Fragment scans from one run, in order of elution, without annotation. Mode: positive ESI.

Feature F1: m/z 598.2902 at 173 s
143.117, 22.9
152.058, 16.4
171.077, 16.7
171.115, 19.2
242.112, 16.3
341.176, 23.0
428.198, 83.1
430.189, 29.8
513.237, 100.0
513.738, 32.2

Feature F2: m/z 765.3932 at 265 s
127.052, 9.7
226.150, 20.9
302.151, 100.0
303.153, 20.4
304.166, 11.3
410.928, 11.3
436.254, 14.4
464.254, 13.3
555.295, 23.4
710.714, 11.5

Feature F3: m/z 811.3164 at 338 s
113.135, 7.9
184.074, 11.5
235.886, 8.6
239.026, 7.9
289.935, 7.9
327.111, 11.7
409.167, 15.0
425.136, 100.0
426.137, 46.4
428.129, 8.3

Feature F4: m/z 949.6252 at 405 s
104.106, 30.1
111.891, 7.3
129.101, 6.9
496.340, 100.0
496.419, 7.4
497.346, 13.4
498.345, 8.4
518.320, 7.1
519.330, 10.1
825.633, 8.3

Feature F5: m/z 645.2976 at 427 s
133.087, 13.8
286.989, 59.1
341.303, 23.3
367.317, 11.7
389.221, 12.3
465.234, 100.0
466.236, 34.5
467.245, 12.5
560.323, 13.8
645.289, 37.3

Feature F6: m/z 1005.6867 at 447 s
104.108, 29.9
184.086, 12.3
341.296, 12.7
482.331, 14.0
524.371, 100.0
525.377, 43.1
546.351, 16.1
547.342, 20.8
835.431, 11.9
945.406, 12.5

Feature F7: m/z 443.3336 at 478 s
112.120, 15.2
125.000, 13.5
141.844, 14.9
172.125, 18.0
197.971, 16.1
240.268, 17.3
323.357, 15.2
361.171, 13.0
371.197, 20.1
443.331, 100.0

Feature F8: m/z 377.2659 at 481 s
182.081, 100.0
184.069, 29.4
195.088, 43.9
196.099, 39.8
197.106, 31.2
234.100, 28.5
236.167, 28.5
267.180, 28.1
271.084, 30.3
292.299, 30.3

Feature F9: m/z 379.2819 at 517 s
98.866, 11.2
122.067, 11.2
148.965, 9.6
152.009, 10.4
184.074, 100.0
185.072, 23.0
186.081, 14.0
205.074, 10.0
361.319, 12.8
377.278, 10.4

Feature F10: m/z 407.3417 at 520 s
121.098, 2.2
124.999, 7.0
125.018, 2.3
166.056, 2.2
182.082, 16.9
182.122, 2.2
184.073, 7.3
195.090, 3.8
279.171, 2.1
407.339, 100.0

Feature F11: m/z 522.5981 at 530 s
140.062, 10.6
179.148, 11.4
184.074, 17.0
185.079, 10.6
270.306, 15.2
321.295, 10.9
383.353, 9.3
465.275, 10.8
493.139, 9.3
522.597, 100.0

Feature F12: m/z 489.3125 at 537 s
173.076, 10.0
201.045, 12.4
242.282, 8.1
244.096, 9.0
317.278, 8.7
363.182, 9.6
487.229, 9.3
487.259, 8.3
487.360, 7.7
489.313, 100.0

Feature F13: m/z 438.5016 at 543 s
105.073, 11.5
119.089, 14.1
155.073, 13.9
185.098, 14.3
189.136, 11.0
226.124, 13.4
230.138, 9.7
251.051, 11.0
436.380, 14.7
438.503, 100.0

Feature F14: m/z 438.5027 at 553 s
109.066, 14.5
211.133, 13.9
236.075, 13.7
237.115, 20.5
243.177, 14.3
284.256, 13.7
320.158, 12.5
340.211, 11.7
436.391, 14.7
438.498, 100.0

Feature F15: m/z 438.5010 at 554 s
184.070, 21.3
189.103, 15.3
214.212, 29.7
255.159, 19.5
256.021, 14.7
337.193, 17.3
393.290, 15.9
419.356, 14.7
436.398, 37.7
438.498, 100.0

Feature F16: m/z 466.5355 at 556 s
109.106, 17.1
139.081, 13.5
184.076, 15.6
193.088, 12.1
195.118, 12.1
199.022, 11.9
246.156, 13.5
334.138, 13.2
439.491, 12.1
466.537, 100.0

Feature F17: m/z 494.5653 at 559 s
152.013, 5.2
194.117, 5.0
242.282, 6.4
243.247, 6.1
250.145, 4.5
270.283, 8.0
270.321, 5.4
403.244, 5.1
435.370, 5.1
494.564, 100.0

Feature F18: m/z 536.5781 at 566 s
155.006, 4.7
175.098, 6.2
193.144, 5.1
264.269, 13.6
282.286, 9.3
283.280, 4.5
284.294, 20.3
285.296, 5.1
492.540, 5.8
536.577, 100.0

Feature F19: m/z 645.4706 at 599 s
239.235, 12.3
241.194, 13.7
257.244, 8.9
260.202, 9.3
267.148, 9.0
278.226, 10.9
335.218, 9.7
643.459, 10.6
643.526, 13.1
645.471, 100.0

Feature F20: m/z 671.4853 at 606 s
87.046, 18.9
124.089, 16.2
194.125, 18.2
261.139, 16.7
319.224, 17.2
339.295, 18.4
561.521, 17.4
575.498, 16.5
669.466, 30.7
671.484, 100.0

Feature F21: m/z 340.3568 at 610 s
88.074, 25.5
107.068, 9.5
111.114, 11.5
116.108, 10.4
133.068, 10.9
171.071, 12.4
181.064, 9.6
184.071, 16.2
299.332, 8.9
340.357, 100.0

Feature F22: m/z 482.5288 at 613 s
47.076, 14.6
133.086, 20.8
226.256, 14.9
254.282, 31.5
285.286, 15.7
362.245, 14.4
376.367, 15.3
464.528, 31.9
480.547, 75.0
482.526, 100.0

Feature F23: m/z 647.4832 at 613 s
125.101, 9.4
157.099, 8.9
184.073, 11.4
309.200, 9.7
335.222, 9.9
449.233, 9.0
591.502, 9.6
644.457, 11.4
645.472, 23.9
647.485, 100.0

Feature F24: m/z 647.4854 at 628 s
107.084, 9.8
129.094, 9.8
131.046, 9.4
184.075, 14.0
233.167, 9.4
313.270, 11.3
314.283, 11.6
335.216, 27.0
645.476, 18.9
647.484, 100.0

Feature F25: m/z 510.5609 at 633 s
95.084, 12.1
240.275, 11.0
254.281, 23.1
258.287, 11.6
259.138, 11.2
286.316, 17.5
324.320, 12.1
406.243, 11.2
508.582, 100.0
510.562, 57.8

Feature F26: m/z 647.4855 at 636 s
103.076, 6.8
305.241, 7.3
333.207, 8.4
335.221, 19.9
363.222, 6.4
391.244, 8.2
644.470, 6.5
645.471, 100.0
645.539, 10.7
647.485, 92.8

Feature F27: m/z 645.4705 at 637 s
228.126, 5.9
269.169, 6.1
313.276, 15.1
314.271, 6.8
333.210, 7.5
389.226, 7.4
537.375, 6.6
575.402, 7.2
643.522, 13.2
645.467, 100.0

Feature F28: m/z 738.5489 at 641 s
78.059, 3.2
115.074, 3.0
184.072, 5.9
213.175, 2.9
313.265, 4.9
397.270, 3.4
599.500, 9.8
617.528, 2.9
673.492, 3.3
738.546, 100.0

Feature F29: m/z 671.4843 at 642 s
80.946, 7.7
259.214, 7.9
333.200, 16.8
335.216, 7.9
339.346, 9.1
389.228, 12.7
496.397, 7.4
634.498, 7.7
656.591, 10.1
671.484, 100.0

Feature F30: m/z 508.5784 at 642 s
85.027, 9.1
238.018, 7.7
254.279, 9.5
402.158, 7.7
426.202, 8.2
491.343, 8.1
492.549, 12.3
493.547, 12.2
506.549, 9.6
508.580, 100.0

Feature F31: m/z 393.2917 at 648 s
101.006, 48.3
105.068, 51.0
122.096, 39.7
142.032, 47.7
183.058, 48.3
224.093, 55.0
236.091, 47.7
281.152, 41.7
375.293, 44.4
393.295, 100.0

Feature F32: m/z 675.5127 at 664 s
148.020, 17.2
163.004, 15.0
292.347, 19.2
348.326, 15.7
376.340, 15.2
615.508, 23.8
673.439, 18.2
673.503, 20.6
673.653, 19.9
675.517, 100.0

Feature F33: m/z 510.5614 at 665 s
85.031, 15.2
126.129, 11.8
254.286, 35.5
256.261, 28.4
287.321, 13.5
311.301, 12.1
492.558, 18.0
493.548, 12.8
508.581, 100.0
510.567, 92.0

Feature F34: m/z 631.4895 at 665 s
87.045, 15.2
128.080, 15.9
149.135, 14.5
166.102, 15.9
291.195, 24.5
347.231, 15.7
369.305, 17.4
629.477, 86.8
629.568, 18.4
631.489, 100.0

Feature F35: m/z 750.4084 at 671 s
184.071, 21.3
463.233, 17.2
591.015, 12.4
615.498, 14.7
709.379, 89.6
710.387, 92.3
710.684, 14.0
711.381, 100.0
712.380, 33.0
714.298, 12.5

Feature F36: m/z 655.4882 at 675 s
91.055, 14.1
105.070, 13.1
147.013, 16.6
147.112, 12.9
173.138, 13.1
190.020, 12.9
339.283, 13.5
588.533, 21.1
589.528, 18.4
655.492, 100.0

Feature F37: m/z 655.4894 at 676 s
106.967, 9.4
169.157, 9.7
171.021, 7.0
238.190, 7.7
249.169, 8.2
283.262, 7.7
318.205, 7.8
539.438, 8.2
559.497, 7.2
655.491, 100.0

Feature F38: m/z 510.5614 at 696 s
264.278, 8.8
268.297, 8.0
283.258, 8.9
286.311, 10.1
335.130, 8.0
492.545, 17.9
508.482, 10.1
508.581, 74.8
508.901, 8.2
510.562, 100.0

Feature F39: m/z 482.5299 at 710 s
148.032, 16.9
201.181, 14.4
254.285, 38.1
255.287, 20.3
256.260, 21.4
258.278, 24.7
464.520, 23.9
480.507, 49.0
480.551, 100.0
482.532, 70.0

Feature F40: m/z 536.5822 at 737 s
135.111, 16.0
214.254, 19.8
244.846, 15.8
264.267, 25.6
282.283, 31.1
282.322, 20.8
299.303, 23.8
533.576, 17.8
534.578, 21.3
536.578, 100.0

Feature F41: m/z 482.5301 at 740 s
226.253, 14.1
226.954, 9.5
254.279, 11.4
255.300, 10.6
258.274, 15.0
284.324, 10.4
316.843, 9.8
480.439, 10.1
480.551, 100.0
482.526, 50.0

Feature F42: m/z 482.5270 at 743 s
254.283, 20.0
255.284, 15.5
256.294, 13.0
281.151, 10.0
282.310, 26.5
311.339, 9.3
457.227, 9.3
464.519, 17.3
480.549, 100.0
482.531, 64.2

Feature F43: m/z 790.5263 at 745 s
131.082, 13.9
164.007, 15.0
184.072, 100.0
291.194, 13.9
359.355, 15.7
532.377, 11.7
725.552, 18.3
788.502, 24.0
788.598, 21.2
790.528, 18.5

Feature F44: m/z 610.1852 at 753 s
149.045, 18.8
221.084, 22.5
239.095, 52.4
281.054, 13.1
285.010, 29.1
299.064, 51.7
300.063, 19.9
355.071, 100.0
356.073, 17.6
357.071, 19.8

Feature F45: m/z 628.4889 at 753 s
87.050, 8.2
223.951, 8.2
263.238, 8.1
313.278, 11.8
337.269, 8.7
343.230, 7.8
457.905, 7.7
560.503, 100.0
561.502, 59.0
562.512, 12.4

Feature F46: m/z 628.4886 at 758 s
309.147, 3.1
311.258, 2.8
313.272, 3.0
439.515, 3.0
560.502, 100.0
560.625, 3.5
561.505, 46.2
562.505, 11.3
588.522, 3.4
601.527, 3.1

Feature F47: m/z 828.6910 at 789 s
165.111, 52.7
166.096, 34.7
184.073, 100.0
264.268, 67.2
282.277, 31.4
366.365, 27.1
630.617, 95.4
648.623, 36.0
649.633, 51.4
688.631, 24.2

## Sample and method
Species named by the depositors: Homo sapiens
MS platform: maXis
Preparation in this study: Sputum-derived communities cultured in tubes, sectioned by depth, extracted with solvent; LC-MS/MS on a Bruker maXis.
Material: sputum culture section
Treatment: tobramycin
Title: 3D WinCF Tubes
Repository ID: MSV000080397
